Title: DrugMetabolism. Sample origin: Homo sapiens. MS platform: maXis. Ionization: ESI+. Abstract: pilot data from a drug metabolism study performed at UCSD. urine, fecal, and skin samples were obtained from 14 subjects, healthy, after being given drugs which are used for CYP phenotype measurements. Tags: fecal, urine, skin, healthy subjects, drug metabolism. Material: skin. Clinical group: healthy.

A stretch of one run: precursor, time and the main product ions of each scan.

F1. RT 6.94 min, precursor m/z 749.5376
283.2634 | 100
175.1307 | 26
117.0868 | 16
233.1733 | 12
284.2661 | 12
108.0831 | 11
309.2801 | 11
166.1207 | 11
227.1990 | 10
99.0762 | 9
195.1478 | 8
206.1443 | 8
215.1508 | 7
447.2914 | 7
747.6461 | 6
157.1214 | 5
196.1366 | 5
158.0900 | 5
81.0259 | 5
186.1212 | 5
204.1491 | 5
349.2645 | 5
157.1018 | 5
264.1824 | 5
87.0428 | 5
231.1506 | 4
737.5087 | 4
272.1787 | 4

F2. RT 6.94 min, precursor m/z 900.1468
900.1371 | 100
897.6713 | 31
215.1470 | 30
175.1338 | 26
621.4254 | 22
244.1656 | 21
186.1252 | 21
795.5629 | 19
81.0249 | 17
99.0754 | 17
853.5502 | 16
389.2516 | 16
737.4993 | 15
505.3251 | 14
679.4667 | 13
206.1407 | 13
360.2443 | 13
795.5302 | 13
896.6314 | 12
339.7213 | 12
447.2979 | 12
737.4220 | 11
897.7365 | 11
231.1531 | 11
895.0773 | 10
358.2850 | 10
868.7739 | 10
896.6974 | 10

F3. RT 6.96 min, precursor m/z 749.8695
283.2623 | 100
117.0888 | 22
284.2679 | 20
175.1312 | 15
215.1522 | 15
157.1188 | 10
99.0762 | 9
108.0816 | 9
254.1892 | 9
227.2031 | 8
115.0721 | 8
233.1736 | 7
563.3737 | 7
309.2805 | 7
302.2073 | 7
679.4559 | 7
746.6434 | 6
137.1058 | 6
505.3295 | 6
273.1911 | 6
425.3117 | 6
243.1544 | 5
166.1393 | 5
101.0907 | 5
204.1555 | 5
291.2165 | 5
447.3035 | 5
224.1745 | 5

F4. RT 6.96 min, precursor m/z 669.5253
669.5280 | 100
667.5514 | 28
666.4434 | 10
667.4540 | 7
607.3959 | 6
325.1940 | 4
227.1995 | 4
279.2423 | 4
286.0063 | 4
639.4221 | 4
259.2548 | 3
311.3054 | 3
496.2658 | 3
235.1872 | 3
358.0620 | 3
643.5907 | 3
115.0722 | 3
429.0904 | 3
551.2831 | 3
162.1033 | 3
236.1704 | 3
256.0843 | 3
269.2484 | 3
424.3200 | 3
263.1574 | 2
157.1001 | 2
439.2118 | 2
644.6063 | 2

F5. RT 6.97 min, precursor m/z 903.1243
903.1223 | 100
900.6406 | 8
900.1514 | 7
901.1586 | 5
621.4155 | 4
505.3252 | 3
563.3730 | 3
309.2808 | 2
447.2930 | 2
796.5407 | 2
89.0546 | 2
737.5035 | 2
157.1006 | 2
622.4199 | 2
117.0852 | 2
901.6228 | 2
233.1734 | 2
147.1007 | 2
535.3820 | 2
244.1596 | 2
157.1191 | 2
680.4724 | 2
462.3090 | 2
738.5046 | 2
809.3520 | 2
313.1912 | 2
443.3627 | 2
463.8290 | 2

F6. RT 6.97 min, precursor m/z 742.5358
117.0881 | 100
175.1310 | 98
283.2622 | 97
166.1270 | 59
137.1031 | 58
99.0755 | 51
309.2769 | 48
115.0709 | 42
233.1752 | 42
195.1460 | 37
87.0380 | 37
101.0915 | 31
465.3506 | 27
108.0826 | 26
159.1349 | 25
291.2150 | 24
231.1619 | 23
138.1065 | 22
433.2935 | 21
349.2543 | 21
541.3929 | 21
740.5613 | 20
739.6144 | 15
483.3470 | 14
176.1288 | 13
217.1812 | 13
133.0840 | 12
308.2509 | 12

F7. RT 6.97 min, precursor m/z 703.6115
283.2636 | 100
117.0867 | 31
365.1392 | 26
284.2698 | 18
175.1299 | 15
108.0822 | 14
233.1723 | 11
137.1024 | 7
173.1180 | 7
203.0875 | 7
309.2800 | 7
232.1152 | 6
115.0710 | 6
291.2132 | 6
366.1341 | 5
194.1108 | 5
166.1253 | 5
521.4045 | 4
289.1983 | 4
327.2884 | 4
224.1686 | 4
157.1218 | 4
425.3119 | 4
101.0890 | 4
118.0924 | 3
255.2337 | 3
87.0411 | 3
467.3056 | 3

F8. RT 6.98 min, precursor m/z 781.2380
117.0855 | 100
175.1326 | 78
108.0825 | 62
233.1761 | 43
166.1273 | 30
101.0896 | 28
115.0691 | 25
291.2152 | 25
234.1771 | 17
176.1360 | 15
99.0772 | 14
157.1181 | 14
349.2602 | 13
600.4455 | 13
773.5604 | 13
97.0605 | 11
159.1351 | 11
133.0806 | 11
119.0978 | 10
407.2991 | 10
465.3340 | 10
341.3206 | 9
563.3712 | 9
779.6237 | 9
101.0626 | 9
195.1353 | 9
425.3082 | 9
435.2010 | 9

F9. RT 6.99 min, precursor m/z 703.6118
283.2620 | 100
117.0858 | 22
175.1284 | 20
365.1350 | 18
284.2658 | 18
233.1715 | 16
108.0819 | 15
137.1028 | 10
115.0704 | 9
291.2159 | 8
99.0763 | 6
496.3335 | 6
195.1490 | 5
166.1227 | 5
227.1985 | 5
523.3820 | 4
425.3182 | 4
174.0686 | 4
400.2660 | 4
232.1608 | 4
87.0374 | 3
157.1249 | 3
269.2505 | 3
191.1310 | 3
215.1557 | 3
101.0962 | 3
228.8187 | 3
285.2751 | 3

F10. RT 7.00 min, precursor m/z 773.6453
309.2791 | 100
770.6192 | 94
769.6159 | 76
310.2827 | 26
771.6277 | 19
262.2531 | 16
117.0878 | 8
572.5518 | 8
590.5546 | 8
311.2885 | 7
752.6132 | 7
280.2629 | 5
582.3815 | 5
224.1677 | 4
591.4872 | 4
133.0834 | 4
353.3061 | 4
177.1079 | 4
233.2286 | 4
283.1132 | 3
591.4517 | 3
537.4993 | 3
770.7476 | 3
291.2230 | 3
225.0504 | 3
235.1573 | 3
307.2581 | 3
574.3875 | 3

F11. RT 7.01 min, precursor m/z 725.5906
725.5922 | 100
663.4540 | 12
309.2789 | 7
664.4583 | 7
551.3265 | 6
607.3847 | 4
723.4828 | 3
608.3927 | 2
495.2628 | 2
284.2678 | 2
383.1393 | 2
723.5678 | 2
609.3813 | 1
137.1041 | 1
175.1289 | 1
552.3301 | 1
553.3216 | 1
101.0910 | 1
283.2663 | 1
439.2035 | 1
244.1727 | 1
175.0954 | 1
284.2908 | 1
411.3640 | 1
664.5185 | 1
496.2697 | 1
381.1928 | 1
718.8618 | 1

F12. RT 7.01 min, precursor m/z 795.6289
795.6335 | 100
283.2630 | 9
309.2773 | 6
310.2787 | 5
273.1848 | 5
467.8108 | 4
554.3665 | 4
467.3153 | 3
621.4155 | 3
108.0826 | 3
447.2904 | 3
186.1197 | 3
667.9843 | 3
792.4971 | 3
505.3362 | 3
157.1217 | 2
99.0736 | 2
213.1411 | 2
286.8658 | 2
410.8000 | 2
793.5528 | 2
215.8190 | 2
791.6825 | 2
792.5861 | 2
175.1290 | 2
250.0482 | 2
793.6480 | 2
233.1780 | 2

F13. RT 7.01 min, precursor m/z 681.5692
365.1364 | 100
337.1051 | 38
175.1314 | 30
117.0867 | 25
366.1394 | 22
108.0826 | 13
233.1763 | 13
99.0771 | 11
137.1033 | 9
291.2141 | 9
679.4559 | 8
87.0387 | 7
679.5372 | 7
338.1071 | 7
115.0743 | 7
166.1255 | 7
234.1808 | 6
569.3131 | 5
159.1358 | 5
483.3481 | 5
367.1472 | 5
425.3173 | 4
349.2672 | 3
157.1151 | 3
195.1465 | 3
513.2632 | 3
100.0786 | 3
298.2739 | 3

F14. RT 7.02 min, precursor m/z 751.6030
751.6060 | 100
283.2629 | 17
117.0881 | 14
108.0818 | 10
215.1476 | 9
273.1904 | 7
175.1333 | 7
137.1032 | 6
115.0718 | 6
166.1279 | 6
186.1234 | 5
233.1708 | 5
284.2675 | 4
99.0755 | 4
505.3273 | 4
195.8023 | 3
157.1189 | 3
310.2843 | 3
360.2492 | 3
380.2453 | 3
563.3747 | 3
309.2803 | 3
317.8916 | 3
447.2921 | 3
545.3606 | 3
621.4263 | 3
331.1496 | 2
136.0178 | 2

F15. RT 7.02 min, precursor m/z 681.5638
681.5613 | 100
365.1365 | 97
337.1058 | 51
366.1407 | 24
233.1733 | 15
175.1320 | 14
117.0868 | 13
679.5414 | 13
87.0391 | 11
108.0815 | 11
338.1053 | 10
195.1447 | 10
99.0761 | 8
309.2805 | 7
367.1435 | 7
137.1042 | 6
101.0893 | 6
166.1255 | 6
291.2204 | 6
115.0721 | 6
339.1114 | 5
679.4555 | 5
625.3846 | 3
367.2634 | 3
368.1481 | 3
634.1706 | 3
176.1317 | 3
309.2288 | 3

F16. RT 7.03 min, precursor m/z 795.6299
795.6321 | 100
175.1316 | 5
273.1873 | 5
309.2780 | 5
117.0876 | 4
496.3305 | 4
157.1186 | 4
310.2872 | 3
306.2068 | 3
233.1730 | 3
438.2891 | 3
206.1354 | 3
447.3034 | 3
331.2242 | 3
234.1691 | 2
264.1790 | 2
389.2453 | 2
99.0777 | 2
478.3362 | 2
313.1989 | 2
792.6111 | 2
495.3297 | 2
496.8335 | 2
561.8567 | 2
221.1095 | 2
292.0767 | 2
792.6548 | 2
267.1852 | 2

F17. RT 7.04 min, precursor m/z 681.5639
365.1364 | 100
681.5639 | 91
337.1049 | 55
366.1414 | 22
117.0872 | 19
233.1728 | 14
175.1306 | 14
338.1088 | 11
108.0815 | 9
99.0757 | 6
137.1023 | 6
679.5514 | 5
195.1495 | 5
291.2148 | 5
166.1272 | 5
157.1201 | 4
176.1292 | 4
309.2821 | 4
87.0406 | 4
173.1137 | 4
679.4396 | 4
367.1434 | 4
115.0709 | 3
349.2549 | 3
289.2062 | 3
118.0864 | 2
234.1761 | 2
309.2373 | 2

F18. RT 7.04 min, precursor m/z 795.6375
795.6328 | 100
309.2779 | 4
737.5115 | 4
496.3315 | 4
409.2630 | 3
137.1043 | 3
554.3721 | 3
117.0884 | 3
505.3500 | 3
186.1161 | 3
161.1122 | 3
621.4102 | 2
793.6009 | 2
445.2976 | 2
775.5295 | 2
612.4387 | 2
679.4702 | 2
264.1823 | 2
496.8350 | 2
175.1306 | 2
267.2007 | 2
99.0792 | 2
320.1795 | 2
483.3390 | 2
273.1892 | 2
791.6725 | 2
285.2084 | 2
524.3538 | 2

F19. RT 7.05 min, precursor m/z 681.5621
681.5648 | 100
365.1366 | 80
337.1036 | 36
175.1318 | 21
366.1395 | 20
117.0867 | 13
108.0819 | 9
115.0722 | 9
233.1754 | 8
338.1084 | 7
679.4576 | 5
137.1034 | 5
309.2798 | 4
87.0389 | 4
291.2183 | 3
99.0762 | 3
679.5397 | 3
483.3492 | 3
166.1307 | 3
284.2662 | 2
678.6406 | 2
349.2558 | 2
625.3902 | 2
157.1183 | 2
367.2555 | 2
407.3055 | 2
678.0981 | 2

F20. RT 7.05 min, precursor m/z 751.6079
751.6056 | 100
117.0882 | 19
283.2619 | 13
175.1306 | 10
215.1488 | 8
108.0838 | 7
166.1308 | 5
206.1381 | 5
233.1691 | 5
195.8060 | 5
87.0383 | 5
195.1485 | 5
506.3370 | 5
157.1177 | 4
99.0747 | 3
456.3370 | 3
262.1924 | 3
737.4936 | 3
101.0907 | 3
137.1027 | 3
273.1949 | 3
310.2874 | 3
731.4585 | 3
204.1521 | 2
186.1224 | 2
447.2996 | 2
749.5094 | 2
103.0725 | 2

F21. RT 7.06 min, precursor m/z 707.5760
707.5776 | 100
365.1339 | 57
283.2610 | 30
117.0873 | 28
166.1240 | 18
108.0810 | 16
137.1044 | 15
115.0701 | 14
366.1397 | 13
284.2670 | 13
705.5781 | 13
215.1489 | 13
175.1366 | 12
157.1216 | 10
101.0942 | 8
99.0751 | 7
87.0396 | 7
621.4169 | 6
291.2243 | 6
255.2319 | 5
204.1575 | 5
145.1005 | 4
233.1657 | 4
244.1678 | 4
331.2063 | 4
285.2709 | 4
409.2711 | 4
438.7886 | 4

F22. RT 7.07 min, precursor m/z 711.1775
707.5819 | 100
708.5833 | 66
709.4600 | 59
365.1376 | 45
709.5868 | 35
175.1309 | 26
366.1411 | 25
117.0855 | 24
233.1708 | 21
108.0809 | 13
206.1370 | 12
707.4770 | 10
227.1999 | 10
505.3289 | 10
137.1044 | 10
708.4941 | 9
389.2545 | 8
679.4670 | 8
81.0269 | 8
387.2402 | 8
251.1858 | 8
707.1400 | 7
99.0762 | 7
101.0930 | 7
273.1958 | 6
87.0409 | 6
253.8436 | 6
157.1124 | 6

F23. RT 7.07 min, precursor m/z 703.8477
283.2645 | 100
365.1362 | 58
175.1320 | 44
117.0879 | 31
108.0811 | 24
233.1733 | 23
284.2656 | 22
101.0918 | 18
137.1021 | 15
166.1275 | 14
99.0751 | 13
195.1488 | 11
325.2210 | 10
621.4104 | 10
176.1320 | 10
115.0739 | 9
309.2807 | 9
177.1046 | 9
599.4351 | 8
291.2160 | 8
186.1235 | 7
291.7353 | 7
483.3537 | 7
367.2692 | 7
215.1502 | 7
87.0396 | 7
505.3283 | 7
701.5340 | 7

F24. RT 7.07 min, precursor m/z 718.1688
283.2642 | 100
607.3961 | 26
284.2653 | 20
157.1202 | 19
99.0772 | 16
663.4451 | 16
117.0902 | 16
409.2723 | 15
247.8295 | 15
389.2411 | 13
551.3314 | 13
108.0806 | 12
715.5656 | 12
295.2665 | 12
525.8591 | 12
563.3745 | 12
387.2270 | 11
137.1000 | 11
639.5153 | 11
525.3439 | 10
128.1464 | 10
175.1351 | 10
313.1993 | 10
495.2817 | 10
271.2110 | 10
302.2177 | 10
664.4634 | 10
305.8730 | 9

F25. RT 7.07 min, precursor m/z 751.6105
751.6038 | 100
175.1275 | 11
137.1033 | 10
283.2623 | 10
284.2626 | 9
447.2961 | 8
108.0818 | 7
117.0883 | 6
186.1228 | 5
505.3341 | 5
244.1660 | 5
273.1890 | 5
166.1258 | 4
621.4189 | 4
233.1674 | 4
185.1146 | 3
309.2828 | 3
389.2661 | 3
737.4977 | 3
679.4738 | 3
99.0743 | 3
115.0716 | 3
264.2661 | 3
279.1920 | 3
283.2300 | 3
311.2862 | 3
749.8250 | 3
253.8434 | 3

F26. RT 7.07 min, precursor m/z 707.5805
707.5765 | 100
365.1358 | 50
117.0872 | 32
108.0804 | 27
283.2651 | 21
137.1036 | 20
366.1470 | 19
175.1319 | 16
157.1189 | 15
284.2662 | 13
705.5642 | 11
227.2022 | 11
563.3825 | 10
186.1218 | 9
447.2971 | 8
394.2366 | 7
87.0405 | 7
284.2368 | 6
115.0711 | 6
705.5128 | 6
505.3618 | 6
159.1392 | 6
687.4749 | 5
228.1988 | 5
81.0627 | 5
99.0762 | 5
541.3914 | 5
262.1947 | 4

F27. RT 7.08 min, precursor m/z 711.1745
707.5779 | 100
708.5803 | 84
709.4623 | 44
365.1375 | 35
709.5864 | 34
117.0876 | 32
166.1245 | 29
108.0815 | 24
366.1403 | 23
233.1767 | 19
215.1486 | 19
175.1292 | 17
115.0706 | 17
157.1206 | 14
235.1595 | 13
186.1234 | 12
137.1054 | 11
707.4595 | 11
679.4531 | 11
206.1362 | 10
224.1698 | 9
244.1605 | 9
99.0770 | 9
621.4510 | 9
505.3303 | 9
708.4919 | 8
195.1485 | 8
291.2186 | 8

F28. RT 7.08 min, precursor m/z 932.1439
932.1450 | 100
930.6317 | 40
929.6628 | 10
928.6373 | 9
929.5759 | 7
215.1517 | 7
929.1795 | 7
927.7278 | 6
175.1302 | 6
912.6225 | 5
679.4769 | 5
853.5890 | 5
500.9890 | 4
795.5313 | 4
563.3884 | 4
780.5336 | 4
930.1759 | 4
447.3118 | 4
472.3466 | 4
155.1047 | 4
186.1161 | 4
833.2001 | 4
201.1481 | 4
737.5587 | 4
880.2888 | 4
99.0749 | 3
359.2466 | 3
383.1861 | 3

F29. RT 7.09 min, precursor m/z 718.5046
283.2623 | 100
607.3925 | 15
244.1674 | 14
157.1212 | 14
331.2324 | 14
284.2641 | 13
467.3058 | 13
215.1417 | 12
185.1125 | 12
496.3362 | 12
663.4564 | 12
99.0767 | 11
175.1294 | 11
267.1725 | 11
133.0870 | 10
325.2201 | 10
551.3248 | 9
612.4679 | 8
186.1251 | 8
696.0286 | 8
409.2635 | 8
496.8347 | 7
117.0913 | 7
146.1047 | 7
438.7805 | 7
371.0402 | 7
425.3829 | 7
524.8467 | 7

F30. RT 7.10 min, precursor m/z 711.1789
707.5808 | 100
708.5779 | 60
365.1361 | 40
709.5864 | 24
709.4565 | 19
366.1364 | 17
137.1076 | 15
166.1265 | 14
707.5042 | 10
117.0872 | 9
273.2006 | 9
309.2271 | 8
233.1761 | 8
291.2135 | 7
157.1159 | 7
254.1835 | 7
175.1280 | 7
186.1228 | 7
195.1460 | 7
708.4792 | 7
99.0756 | 6
235.1527 | 6
206.1376 | 6
620.3982 | 6
679.4691 | 6
264.1859 | 6
87.0376 | 6
115.0738 | 5

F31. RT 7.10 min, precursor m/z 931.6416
931.6409 | 100
929.6529 | 9
929.1589 | 6
206.1360 | 5
117.0810 | 5
735.4749 | 3
506.3409 | 3
389.2752 | 3
621.4164 | 3
911.6105 | 3
320.1937 | 2
930.0245 | 2
853.5875 | 2
927.8745 | 2
157.1214 | 2
360.2668 | 2
564.3958 | 2
186.1208 | 2
331.2345 | 2
620.4476 | 2
923.3604 | 2
87.0367 | 2
427.6725 | 2
462.8722 | 2
541.9019 | 2
679.4362 | 2
928.1678 | 2
907.9475 | 2

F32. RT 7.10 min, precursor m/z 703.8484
365.1353 | 100
283.2634 | 92
117.0869 | 90
175.1331 | 44
108.0827 | 41
99.0768 | 39
233.1733 | 33
284.2630 | 27
309.2817 | 26
157.1178 | 23
176.1355 | 21
291.2189 | 17
101.0916 | 16
137.1039 | 16
166.1283 | 14
366.1420 | 13
115.0711 | 13
204.1512 | 10
177.1254 | 10
468.3189 | 9
483.3538 | 9
505.3658 | 9
87.0375 | 8
603.3521 | 8
135.0998 | 8
321.7361 | 8
679.9684 | 8
167.9723 | 7

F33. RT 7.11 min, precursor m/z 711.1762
708.5833 | 100
707.5775 | 96
709.4627 | 43
117.0872 | 42
365.1384 | 41
175.1319 | 35
215.1478 | 33
709.5943 | 26
137.1033 | 22
366.1389 | 22
87.0402 | 22
108.0821 | 19
233.1729 | 18
99.0773 | 16
291.2166 | 16
195.1464 | 15
679.4630 | 15
166.1260 | 14
115.0698 | 13
505.3338 | 12
157.1181 | 11
563.3761 | 10
186.1247 | 10
447.2928 | 10
707.4872 | 10
279.1939 | 9
707.4473 | 9
264.1805 | 8

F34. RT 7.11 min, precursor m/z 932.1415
932.1437 | 100
930.6297 | 12
930.1657 | 10
929.1691 | 8
929.6829 | 8
186.1239 | 6
929.5845 | 4
679.4645 | 4
699.4706 | 3
795.5428 | 3
99.0761 | 3
621.4245 | 3
117.0877 | 3
796.5390 | 3
447.2937 | 2
928.1457 | 2
215.1434 | 2
255.1565 | 2
701.4870 | 2
366.1965 | 2
680.4666 | 2
482.3915 | 2
552.3478 | 2
273.2090 | 2
737.5095 | 2
289.1918 | 2
565.3889 | 2
680.5009 | 2

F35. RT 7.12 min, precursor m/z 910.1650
233.1731 | 100
175.1328 | 97
204.1533 | 60
137.1049 | 54
117.0880 | 54
262.1981 | 53
291.2175 | 48
115.0712 | 36
166.1254 | 32
108.0847 | 31
541.3893 | 30
159.1326 | 29
87.0398 | 23
407.2969 | 21
157.1208 | 21
320.2422 | 19
108.1380 | 17
101.0941 | 17
358.7640 | 16
483.3524 | 16
291.7154 | 16
215.1633 | 15
224.1663 | 14
367.2759 | 14
907.6321 | 13
273.2012 | 13
655.4727 | 13
300.1990 | 12

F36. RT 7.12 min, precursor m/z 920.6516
273.1859 | 100
505.3367 | 91
302.2050 | 81
244.1654 | 77
175.1290 | 74
117.0867 | 68
795.5408 | 65
737.5009 | 65
215.1447 | 63
916.6188 | 60
186.1229 | 50
360.2463 | 50
331.2232 | 44
233.1702 | 40
447.2863 | 40
679.4592 | 40
157.1190 | 39
448.2983 | 35
235.1617 | 34
563.3911 | 34
389.2597 | 32
853.5946 | 32
243.1567 | 30
621.4149 | 30
917.6273 | 26
793.5241 | 26
99.0756 | 22
176.1371 | 22

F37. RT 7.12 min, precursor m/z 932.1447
932.1468 | 100
929.6710 | 15
929.1672 | 8
930.1687 | 7
930.6027 | 5
930.6397 | 5
929.6116 | 4
621.4222 | 4
447.2998 | 3
429.2859 | 3
117.0868 | 3
331.2219 | 3
390.2595 | 2
563.3823 | 2
930.2264 | 2
157.1222 | 2
427.2959 | 2
737.4993 | 2
854.5894 | 2
197.1149 | 2
853.6088 | 2
738.5126 | 2
914.2262 | 2
418.7912 | 2
505.3623 | 2
924.3539 | 2
357.2377 | 2
774.8668 | 2

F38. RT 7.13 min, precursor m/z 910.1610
175.1310 | 100
233.1752 | 63
291.2170 | 61
157.1181 | 54
117.0865 | 53
204.1540 | 47
101.0929 | 46
137.1046 | 42
262.1909 | 37
99.0721 | 32
115.0686 | 30
367.2675 | 24
541.4005 | 21
108.0818 | 19
166.1240 | 17
300.2282 | 17
523.3855 | 16
599.4389 | 16
159.1336 | 16
224.1679 | 16
349.7649 | 16
349.2637 | 15
358.2755 | 14
407.3114 | 14
657.4660 | 14
320.2351 | 14
87.0414 | 12
623.1872 | 12

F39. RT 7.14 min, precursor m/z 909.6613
175.1311 | 100
233.1738 | 79
291.2165 | 55
117.0876 | 55
108.0815 | 51
157.1213 | 45
262.1943 | 36
115.0714 | 36
99.0765 | 28
137.1036 | 26
166.1249 | 23
204.1513 | 22
176.1344 | 20
101.0918 | 20
159.1373 | 18
291.7182 | 15
292.2230 | 15
320.2471 | 14
541.4012 | 12
347.2446 | 12
483.3586 | 12
349.2599 | 11
445.8515 | 11
195.1502 | 11
321.2358 | 11
367.2608 | 10
263.1982 | 10
407.3203 | 10

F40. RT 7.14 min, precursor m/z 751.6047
751.6067 | 100
175.1327 | 8
117.0879 | 5
186.1239 | 3
233.1806 | 3
108.0827 | 3
679.4600 | 2
310.2864 | 2
318.2247 | 2
738.5126 | 2
747.6534 | 2
563.3807 | 2
137.1031 | 2
621.4158 | 2
101.0925 | 2
749.6157 | 2
298.8824 | 1
564.3799 | 1
215.1618 | 1
166.1281 | 1
283.2640 | 1
293.2024 | 1
337.0995 | 1
195.1508 | 1
632.8701 | 1
157.1017 | 1
157.1189 | 1
273.1988 | 1

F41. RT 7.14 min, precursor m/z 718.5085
283.2636 | 100
117.0863 | 40
467.3091 | 37
496.3344 | 36
663.4507 | 34
267.1825 | 25
351.2332 | 25
389.2446 | 24
553.3642 | 24
233.1680 | 23
607.3915 | 22
244.1674 | 22
437.2775 | 22
496.8290 | 21
137.1035 | 21
247.8250 | 20
380.2486 | 20
108.0828 | 17
87.0405 | 16
525.3468 | 16
438.2862 | 15
284.2663 | 15
186.1163 | 14
302.2077 | 14
157.1023 | 14
554.9077 | 14
503.3152 | 13
716.1467 | 13

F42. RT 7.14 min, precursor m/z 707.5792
707.5818 | 100
365.1347 | 53
175.1311 | 26
117.0871 | 24
233.1749 | 20
108.0819 | 18
283.2605 | 16
137.1025 | 15
366.1400 | 14
99.0783 | 12
186.1202 | 11
284.2657 | 10
176.1339 | 10
115.0728 | 9
215.1506 | 9
157.1186 | 9
166.1273 | 8
87.0393 | 8
101.0910 | 7
291.2134 | 6
118.0887 | 5
81.0254 | 5
206.1405 | 4
599.4457 | 4
389.2455 | 4
159.1390 | 4
427.3032 | 4
563.3816 | 4

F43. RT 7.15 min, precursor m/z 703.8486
117.0877 | 100
283.2611 | 79
175.1304 | 74
365.1385 | 74
137.1042 | 39
108.0801 | 33
233.1735 | 30
99.0765 | 30
87.0386 | 28
291.2147 | 26
284.2662 | 23
115.0713 | 23
309.2790 | 22
166.1263 | 22
118.0895 | 18
157.1234 | 16
425.3110 | 15
204.1521 | 14
101.0917 | 13
176.1336 | 13
310.2869 | 12
195.1516 | 11
231.1579 | 10
234.1742 | 9
97.0611 | 8
407.2997 | 7
173.1152 | 7
262.1903 | 6

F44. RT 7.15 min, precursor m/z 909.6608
175.1312 | 100
117.0877 | 75
233.1748 | 62
262.1967 | 38
204.1574 | 35
291.2160 | 29
157.1206 | 29
137.1026 | 27
166.1250 | 26
101.0903 | 24
159.1357 | 22
99.0766 | 22
657.4788 | 17
115.0674 | 15
349.2559 | 15
350.2645 | 15
483.3511 | 15
173.1124 | 14
87.0399 | 14
541.3900 | 14
195.1473 | 13
367.2727 | 11
100.0805 | 11
271.2055 | 11
320.7382 | 11
231.1569 | 10
465.3477 | 10
347.2467 | 10

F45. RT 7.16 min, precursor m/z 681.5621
681.5632 | 100
365.1362 | 54
337.1044 | 24
366.1413 | 12
309.2856 | 8
338.1116 | 4
117.0880 | 4
679.4456 | 4
679.5472 | 3
284.2609 | 2
175.1302 | 2
233.1686 | 2
679.5925 | 2
271.2223 | 2
280.2646 | 2
367.1429 | 2
115.0749 | 1
173.0890 | 1
290.1061 | 1
243.1041 | 1
633.4433 | 1

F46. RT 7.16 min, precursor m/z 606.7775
117.0868 | 100
233.1737 | 36
137.1017 | 33
108.0818 | 32
166.1255 | 31
115.0712 | 26
541.3964 | 22
175.1268 | 19
99.0763 | 19
87.0393 | 15
291.2134 | 14
603.5013 | 12
537.4940 | 12
109.0859 | 11
149.0549 | 10
330.1772 | 10
100.0788 | 8
333.1365 | 8
465.3358 | 8
261.2436 | 8
261.9773 | 8
262.1335 | 8
323.1931 | 8
471.1094 | 8
157.1152 | 8
232.1096 | 8
520.0786 | 8
101.0917 | 7

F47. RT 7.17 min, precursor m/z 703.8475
117.0872 | 100
175.1298 | 90
365.1341 | 76
283.2631 | 55
233.1743 | 45
137.1038 | 43
115.0737 | 36
166.1280 | 33
108.0816 | 33
99.0757 | 24
157.1189 | 23
291.2185 | 23
309.2796 | 20
195.1467 | 19
176.1346 | 17
173.1166 | 16
349.2581 | 16
234.1759 | 13
101.0909 | 12
87.0402 | 12
204.1561 | 11
81.0637 | 10
262.1980 | 10
366.1404 | 9
231.1620 | 8
284.2694 | 8
215.1634 | 8
368.2714 | 8

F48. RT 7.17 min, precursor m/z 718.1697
283.2629 | 100
117.0870 | 40
621.4232 | 40
496.8272 | 37
284.2671 | 31
467.8102 | 31
247.8305 | 30
175.1326 | 30
583.3965 | 29
267.1798 | 28
409.2667 | 28
215.1445 | 28
409.7651 | 28
496.3314 | 27
186.1185 | 26
525.3561 | 25
233.1743 | 23
447.2921 | 21
715.8100 | 21
554.3828 | 21
115.0728 | 20
525.8571 | 20
273.1889 | 20
563.3745 | 19
389.2548 | 19
101.0927 | 18
99.0754 | 17
371.2411 | 17

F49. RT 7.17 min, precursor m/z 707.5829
707.5812 | 100
365.1370 | 43
117.0867 | 37
175.1323 | 28
166.1238 | 15
233.1750 | 15
137.1034 | 13
87.0385 | 12
366.1416 | 12
283.2633 | 11
157.1196 | 10
115.0712 | 10
108.0817 | 10
389.2632 | 7
99.0740 | 6
195.1478 | 6
176.1361 | 5
215.1530 | 5
349.2500 | 4
447.3020 | 4
505.3401 | 4
657.4689 | 4
118.0899 | 4
621.4299 | 4
310.2856 | 4
186.1251 | 4
309.2780 | 4
157.1013 | 3

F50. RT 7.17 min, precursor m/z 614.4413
283.2630 | 100
108.0824 | 36
505.3348 | 27
186.1239 | 25
137.1048 | 21
99.0752 | 19
447.2762 | 16
284.2790 | 15
563.3713 | 14
195.7999 | 12
223.0937 | 12
117.0867 | 12
273.1844 | 12
173.1215 | 11
157.1027 | 11
302.7061 | 11
428.3034 | 11
166.1249 | 10
175.1255 | 10
176.7856 | 10
233.1758 | 10
283.1621 | 10
213.0300 | 9
122.0531 | 9
175.1475 | 9
206.1349 | 9
244.1671 | 9
533.4519 | 9

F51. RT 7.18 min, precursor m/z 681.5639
681.5641 | 100
365.1358 | 36
337.1053 | 25
366.1376 | 8
309.2818 | 5
338.1070 | 2
679.4572 | 2
367.1431 | 2
175.1336 | 1
284.2686 | 1
679.5555 | 1
115.0713 | 1
117.0906 | 1
646.6335 | 1
677.6097 | 1
283.2637 | 1
291.2125 | 1
625.3953 | 1
